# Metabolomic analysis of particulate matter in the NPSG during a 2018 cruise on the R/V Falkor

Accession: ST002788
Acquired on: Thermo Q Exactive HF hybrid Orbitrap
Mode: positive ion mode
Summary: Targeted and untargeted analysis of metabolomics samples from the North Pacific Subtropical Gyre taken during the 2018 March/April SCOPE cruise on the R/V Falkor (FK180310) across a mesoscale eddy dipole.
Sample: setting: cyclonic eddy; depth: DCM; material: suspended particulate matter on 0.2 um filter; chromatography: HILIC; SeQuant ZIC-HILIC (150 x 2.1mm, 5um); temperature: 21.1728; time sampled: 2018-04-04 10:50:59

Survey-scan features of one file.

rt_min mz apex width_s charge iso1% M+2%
5.16 197.122 8.7e4 19 - - -
5.16 196.116 7.5e4 15 - - -
5.16 167.143 7.4e4 206 - - -
5.16 354.212 5.5e4 11 - - -
5.18 77.073 1.3e5 22 - - -
5.18 198.113 7.7e4 144 - - -
5.18 338.181 5.9e4 9 - - -
5.18 323.187 5.4e4 8 - - -
5.21 429.005 8.8e4 25 - - -
5.21 161.133 6.2e4 12 - - -
5.21 466.265 5.8e4 12 - - -
5.21 353.157 5.5e4 15 - - -
5.21 96.089 5.1e4 5 - - -
5.22 315.301 6.0e4 7 - - -
5.24 78.081 6.9e4 15 - - -
5.30 384.109 1.9e5 25 - - -
5.30 147.117 1.2e5 445 - - -
5.30 415.194 7.5e4 5 - - -
5.30 284.149 7.5e4 29 - - -
5.30 313.143 5.9e4 13 - - -
5.30 476.285 5.5e4 14 - - -
5.32 130.050 7.5e4 26 - - -
5.32 141.055 7.1e4 34 - - -
5.32 232.118 6.8e4 6 - - -
5.32 256.154 6.4e4 11 - - -
5.32 406.207 6.3e4 16 - - -
5.32 251.985 6.0e4 31 - - -
5.32 464.286 6.0e4 29 - - -
5.32 309.131 5.8e4 5 - - -
5.33 127.073 2.7e5 18 - - -
5.33 281.175 7.2e4 21 - - -
5.33 103.087 6.7e4 26 - - -
5.33 359.168 6.6e4 9 - - -
5.33 394.207 5.7e4 5 - - -
5.34 297.169 1.3e5 335 - - -
5.34 243.159 8.4e4 199 - - -
5.34 118.123 6.4e4 8 - - -
5.34 214.107 5.9e4 7 - - -
5.36 246.170 2.4e5 448 - - -
5.36 157.170 8.8e4 77 - - -
5.36 168.946 6.7e4 36 - - -
5.36 362.181 6.1e4 21 - - -
5.37 427.231 7.2e4 17 - - -
5.37 105.044 6.6e4 32 - - -
5.37 94.547 5.6e4 6 - - -
5.39 116.052 2.9e5 15 - - -
5.39 123.117 2.8e5 421 - - -
5.39 234.134 2.4e5 343 - - -
5.39 267.159 1.7e5 440 - - -
5.39 315.180 1.3e5 183 - - -
5.39 161.096 1.0e5 463 - - -
5.39 134.033 8.6e4 10 - - -
5.39 315.142 8.2e4 112 - - -
5.39 243.207 6.2e4 34 - - -
5.40 125.060 2.9e5 484 - - -
5.40 184.064 2.3e5 13 - - -
5.40 241.144 2.3e5 464 - - -
5.40 243.123 2.2e5 301 - - -
5.40 255.122 2.1e5 410 - - -
5.40 151.112 2.0e5 477 - - -
5.40 368.228 1.8e5 273 - - -
5.40 382.244 1.8e5 153 - - -
5.40 215.164 1.3e5 419 - - -
5.40 378.249 1.2e5 60 - - -
5.40 357.190 1.0e5 259 - - -
5.40 189.123 8.9e4 19 - - -
5.40 113.071 7.6e4 4 - - -
5.40 169.050 7.3e4 7 - - -
5.40 182.118 7.3e4 36 - - -
5.40 139.087 7.0e4 26 - - -
5.40 420.223 6.2e4 29 - - -
5.40 295.115 6.1e4 7 - - -
5.40 345.190 6.1e4 32 - - -
5.42 392.228 3.1e5 251 - - -
5.42 350.217 2.5e5 286 - - -
5.42 346.222 1.7e5 397 - - -
5.42 316.175 1.4e5 360 - - -
5.42 266.223 1.2e5 278 - - -
5.42 137.060 7.9e4 6 - - -
5.42 432.259 7.8e4 14 - - -
5.42 319.195 7.2e4 172 - - -
5.42 147.092 6.9e4 78 - - -
5.44 167.107 3.1e5 482 - - -
5.44 341.196 1.6e5 272 - - -
5.44 394.244 1.6e5 178 - - -
5.44 228.092 1.0e5 10 - - -
5.44 268.154 9.1e4 177 - - -
5.44 273.170 9.0e4 324 - - -
5.44 397.184 8.4e4 26 - - -
5.44 385.221 7.9e4 62 - - -
5.44 235.133 7.2e4 16 - - -
5.44 357.152 6.8e4 19 - - -
5.44 466.265 6.3e4 13 - - -
5.45 215.128 2.5e5 478 - - -
5.45 245.139 1.1e5 79 - - -
5.45 300.181 1.0e5 248 - - -
5.45 209.154 1.0e5 389 - - -
5.45 331.175 9.1e4 147 - - -
5.45 292.212 7.7e4 8 - - -
5.45 363.221 7.6e4 9 - - -
5.45 336.326 6.4e4 5 - - -
5.46 261.133 1.1e5 158 - - -
5.48 165.127 1.1e5 404 - - -
5.48 228.159 1.1e5 145 - - -
5.48 353.157 6.9e4 7 - - -
5.48 313.143 6.8e4 13 - - -
5.49 274.165 2.4e5 328 - - -
5.49 196.133 1.2e5 449 - - -
5.49 192.102 1.1e5 456 - - -
5.49 304.212 1.1e5 181 - - -
5.49 161.132 6.3e4 16 - - -
5.51 95.024 2.3e5 525 - - -
5.51 244.154 2.0e5 449 - - -
5.51 274.274 1.4e5 83 - - -
5.51 239.164 1.2e5 338 - - -
5.51 207.138 9.9e4 35 - - -
5.51 153.127 8.5e4 320 - - -
5.51 100.937 8.3e4 11 - - -
5.51 185.154 7.8e4 10 - - -
5.51 194.085 7.8e4 15 - - -
5.51 259.118 7.5e4 25 - - -
5.51 135.102 7.4e4 10 - - -
5.51 167.118 6.6e4 8 - - -
5.51 172.133 6.4e4 15 - - -
5.51 239.089 6.2e4 11 - - -
5.51 140.079 5.8e4 6 - - -
5.53 376.233 2.5e5 310 - - -
5.53 276.181 2.4e5 293 - - -
5.53 214.144 1.1e5 436 - - -
5.53 381.231 8.6e4 210 - - -
5.53 230.175 8.5e4 58 - - -
5.53 83.050 8.3e4 21 - - -
5.53 243.207 6.6e4 7 - - -
5.53 270.170 6.0e4 7 - - -
5.53 494.296 6.0e4 10 - - -
5.54 170.089 1.4e5 106 - - -
5.54 410.239 1.3e5 213 - - -
5.54 434.275 1.2e5 73 - - -
5.54 325.201 1.1e5 289 - - -
5.54 388.233 1.1e5 49 - - -
5.54 175.112 1.1e5 360 - - -
5.54 149.133 8.6e4 208 - - -
5.54 343.211 7.1e4 40 - - -
5.54 256.154 6.4e4 11 - - -
5.56 185.117 1.9e5 322 - - -
5.56 149.096 1.5e5 470 - - -
5.56 390.212 1.3e5 255 - - -
5.56 241.154 1.2e5 211 - - -
5.56 119.992 1.2e5 20 - - -
5.56 422.238 1.1e5 86 - - -
5.56 422.275 9.4e4 219 - - -
5.56 339.180 9.1e4 7 - - -
5.56 184.105 8.4e4 34 - - -
5.56 462.270 6.4e4 12 - - -
5.56 198.112 6.3e4 6 - - -
5.57 193.122 2.9e5 455 - - -
5.57 195.138 2.8e5 467 - - -
5.57 276.196 2.6e5 467 - - -
5.57 110.072 2.3e5 420 - - -
5.57 329.195 9.3e4 264 - - -
5.57 165.988 9.1e4 17 - - -
5.57 391.284 8.5e4 17 - - -
5.57 192.123 7.5e4 8 - - -
5.57 317.159 7.4e4 5 - - -
5.60 225.112 2.3e5 460 - - -
5.60 107.086 2.3e5 479 - - -
5.60 302.160 1.9e5 213 - - -
5.60 239.128 1.9e5 470 - - -
5.60 360.238 1.1e5 232 - - -
5.60 313.126 9.2e4 83 - - -
5.60 216.123 6.5e4 8 - - -
5.62 227.212 1.3e5 310 - - -
5.62 337.205 1.0e5 250 - - -
5.62 366.249 8.9e4 32 - - -
5.62 152.082 8.3e4 334 - - -
5.62 464.286 8.2e4 11 - - -
5.63 324.202 2.8e5 223 - - -
5.63 338.217 1.7e5 141 - - -
5.63 178.123 1.4e5 91 - - -
5.63 308.207 1.1e5 281 - - -
5.63 289.165 1.0e5 147 - - -
5.63 286.165 9.8e4 292 - - -
5.63 354.940 9.2e4 14 - - -
5.63 271.190 8.7e4 25 - - -
5.63 164.107 8.6e4 12 - - -
5.63 142.052 8.4e4 7 - - -
5.63 147.092 8.3e4 8 - - -
5.65 271.154 1.8e5 406 - - -
5.65 404.264 1.1e5 175 - - -
5.65 193.155 9.8e4 19 - - -
5.65 122.547 9.5e4 99 - - -
5.65 396.223 9.2e4 221 - - -
5.65 427.231 8.0e4 10 - - -
5.65 89.071 7.8e4 14 - - -
5.65 452.249 7.4e4 8 - - -
5.65 259.154 7.1e4 11 - - -
5.65 353.157 7.0e4 5 - - -
5.65 476.286 6.0e4 11 - - -
5.66 118.123 3.1e5 18 - - -
5.66 195.102 1.9e5 306 - - -
5.66 301.164 1.8e5 315 - - -
5.66 438.270 1.1e5 97 - - -
5.66 330.191 1.0e5 162 - - -
5.66 227.338 9.8e4 27 - - -
5.66 106.066 9.6e4 307 - - -
5.68 87.094 2.0e5 22 - - -
5.68 390.249 1.2e5 135 - - -
5.68 335.190 9.6e4 287 - - -
5.68 332.243 7.3e4 8 - - -
5.68 457.241 6.9e4 8 - - -
5.69 352.197 1.9e5 230 - - -
5.69 299.148 1.6e5 205 - - -
5.69 408.223 1.6e5 219 - - -
5.69 285.170 1.6e5 434 - - -
5.69 294.191 1.5e5 210 - - -
5.69 86.097 1.3e5 35 - - -
5.69 135.102 8.2e4 9 - - -
5.69 362.181 7.8e4 11 - - -
5.69 182.081 7.4e4 13 - - -
5.71 288.181 2.5e5 446 - - -
5.71 230.139 2.1e5 470 - - -
5.71 311.185 1.5e5 221 - - -
5.71 374.217 1.3e5 192 - - -
5.71 129.091 1.2e5 458 - - -
5.71 310.186 1.2e5 201 - - -
5.71 274.201 1.0e5 383 - - -
5.71 112.084 1.0e5 460 - - -
5.71 62.073 9.8e4 16 - - -
5.71 394.207 9.6e4 13 - - -
5.71 343.211 9.5e4 26 - - -
5.71 344.206 9.4e4 243 - - -
5.71 432.259 8.8e4 88 - - -
5.71 167.143 8.7e4 10 - - -
5.71 247.167 8.6e4 166 - - -
5.72 125.096 3.2e5 486 - - -
5.72 332.207 2.1e5 294 - - -
5.72 84.064 1.8e5 537 - - -
5.72 225.207 1.3e5 256 - - -
5.72 273.133 1.2e5 254 - - -
5.72 199.133 1.1e5 325 - - -
5.72 102.055 1.0e5 22 - - -
5.72 246.134 9.9e4 397 - - -
5.72 295.190 9.0e4 305 - - -
5.72 137.984 8.8e4 66 - - -
5.72 290.269 7.5e4 7 - - -
5.72 228.131 7.4e4 10 - - -
5.72 96.089 7.2e4 15 - - -
5.72 182.154 6.5e4 8 - - -
5.74 118.419 3.0e5 6 - - -
5.74 276.144 2.8e5 405 - - -
5.74 260.149 1.9e5 442 - - -
5.74 154.123 1.2e5 403 - - -
5.74 411.989 1.2e5 26 - - -
5.74 166.098 1.2e5 420 - - -
5.74 225.149 1.1e5 388 - - -
5.74 234.918 1.0e5 20 - - -
5.74 318.228 9.8e4 91 - - -
5.74 388.233 9.5e4 24 - - -
5.74 167.118 9.4e4 23 - - -
5.74 339.142 9.0e4 133 - - -
5.74 103.087 8.4e4 15 - - -
5.74 385.221 8.3e4 46 - - -
5.74 397.183 8.0e4 13 - - -
5.75 126.104 2.0e5 21 - - -
5.75 346.186 1.5e5 38 - - -
5.75 418.243 1.4e5 62 - - -
5.75 360.201 1.3e5 269 - - -
5.75 152.057 1.2e5 34 - - -
5.75 450.270 1.2e5 105 - - -
5.75 448.254 1.1e5 32 - - -
5.75 179.143 1.1e5 334 - - -
5.75 222.149 9.2e4 46 - - -
5.75 318.155 9.1e4 160 - - -
5.75 260.186 8.4e4 362 - - -
5.75 243.159 8.4e4 70 - - -
5.75 415.194 7.8e4 14 - - -
5.75 110.105 6.7e4 9 - - -
5.75 237.160 6.4e4 8 - - -
5.77 364.233 2.9e5 391 - - -
5.77 118.154 2.6e5 9 - - -
5.77 406.244 2.0e5 137 - - -
5.77 290.196 1.8e5 409 - - -
5.77 257.138 1.7e5 449 - - -
5.77 118.020 1.5e5 15 - - -
5.77 402.248 1.1e5 38 - - -
5.77 264.181 1.1e5 175 - - -
5.77 359.206 1.1e5 16 - - -
5.77 221.117 1.1e5 59 - - -
5.77 294.155 9.4e4 270 - - -
5.77 367.172 8.9e4 11 - - -
5.77 118.117 8.9e4 6 - - -
5.77 258.170 7.6e4 68 - - -
5.77 239.089 5.9e4 7 - - -
5.78 181.170 2.5e5 484 - - -
5.78 229.144 2.2e5 452 - - -
5.78 420.259 1.7e5 182 - - -
5.78 283.154 1.7e5 435 - - -
5.78 118.182 1.7e5 14 - - -
5.78 213.149 1.6e5 468 - - -
5.78 366.212 1.6e5 177 - - -
5.78 235.165 1.6e5 15 - - -
5.78 287.148 1.3e5 254 - - -
5.78 350.181 1.2e5 138 - - -
5.78 266.160 1.2e5 204 - - -
5.78 229.107 1.1e5 240 - - -
5.78 275.149 1.0e5 345 - - -
5.78 339.179 9.1e4 9 - - -
5.78 392.264 9.0e4 15 - - -
5.78 331.175 8.1e4 53 - - -
5.78 381.189 7.1e4 15 - - -
5.78 185.154 7.0e4 18 - - -
5.78 259.154 6.3e4 11 - - -
5.80 118.180 1.4e5 21 - - -
5.80 376.196 1.3e5 155 - - -
5.80 424.254 1.2e5 94 - - -
5.80 348.238 1.2e5 74 - - -
5.80 231.123 1.1e5 306 - - -
5.80 404.228 9.8e4 118 - - -
5.80 338.181 9.6e4 94 - - -
5.80 237.112 9.3e4 63 - - -
5.80 83.050 8.6e4 148 - - -
5.80 198.113 8.0e4 8 - - -
5.80 167.154 7.9e4 49 - - -
5.80 143.070 7.8e4 15 - - -
5.80 278.196 7.7e4 16 - - -
5.80 466.265 7.7e4 35 - - -
5.80 278.211 7.6e4 12 - - -
5.80 420.222 7.4e4 13 - - -
5.80 354.212 7.2e4 16 - - -
5.81 355.174 1.1e5 62 - - -
5.81 207.138 8.9e4 111 - - -
5.81 153.102 8.4e4 345 - - -
5.81 256.154 8.3e4 15 - - -
5.81 315.300 7.9e4 5 - - -
5.81 209.043 7.5e4 17 - - -
5.81 118.206 7.2e4 6 - - -
5.83 434.239 1.2e5 60 - - -
5.83 187.144 1.0e5 139 - - -
5.83 184.105 7.0e4 6 - - -
5.84 158.101 7.1e4 15 - - -
5.86 155.054 8.7e4 16 - - -
5.86 313.143 6.2e4 5 - - -
5.88 91.030 1.2e5 291 - - -
5.88 261.133 9.8e4 112 - - -
5.88 394.207 8.9e4 22 - - -
5.88 401.215 8.1e4 26 - - -
5.89 285.030 1.1e5 281 - - -
5.89 448.254 8.2e4 89 - - -
5.89 97.040 6.8e4 11 - - -
5.89 105.045 6.0e4 6 - - -
5.91 224.128 1.1e5 120 - - -
5.91 291.070 1.1e5 26 - - -
5.91 478.301 7.4e4 12 - - -
5.91 362.181 6.4e4 9 - - -
5.92 139.112 2.9e5 471 - - -
5.92 332.170 1.2e5 109 - - -
5.92 381.231 9.0e4 56 - - -
5.92 358.222 7.8e4 258 - - -
5.92 227.091 7.7e4 48 - - -
5.92 130.050 6.9e4 8 - - -
5.92 336.326 5.4e4 8 - - -
5.94 364.197 1.6e5 273 - - -
5.94 222.134 1.1e5 25 - - -
5.94 151.148 9.6e4 449 - - -
5.94 443.226 6.3e4 6 - - -
5.95 119.086 2.1e5 133 - - -
5.95 269.175 1.3e5 380 - - -
5.95 228.159 9.8e4 79 - - -
5.95 397.184 7.8e4 20 - - -
5.95 73.077 6.4e4 7 - - -
5.95 243.207 5.7e4 9 - - -
5.97 124.084 2.5e5 469 - - -
5.98 150.058 8.4e4 15 - - -
5.98 107.072 8.0e4 19 - - -
5.98 354.051 7.1e4 14 - - -
5.99 136.051 3.0e5 21 - - -
5.99 181.122 2.9e5 480 - - -
5.99 436.254 1.5e5 195 - - -
5.99 373.093 1.4e5 94 - - -
5.99 81.070 1.3e5 472 - - -
5.99 250.129 1.0e5 225 - - -
5.99 292.139 9.3e4 442 - - -
5.99 113.071 8.1e4 39 - - -
5.99 290.269 7.9e4 14 - - -
5.99 137.060 7.9e4 152 - - -
5.99 345.190 7.0e4 25 - - -
5.99 101.080 7.0e4 11 - - -
5.99 462.270 5.6e4 8 - - -
6.01 127.076 3.0e5 176 - - -
6.01 137.046 1.8e5 23 - - -
6.01 258.134 1.4e5 137 - - -
6.01 202.107 9.0e4 136 - - -
6.01 299.185 9.0e4 422 - - -
6.01 335.190 8.3e4 118 - - -
6.01 259.118 7.5e4 147 - - -
6.01 309.169 7.2e4 26 - - -
6.01 137.107 6.1e4 11 - - -
6.01 226.937 5.9e4 8 - - -
6.03 135.117 1.4e5 140 - - -
6.03 141.031 1.0e5 44 - - -
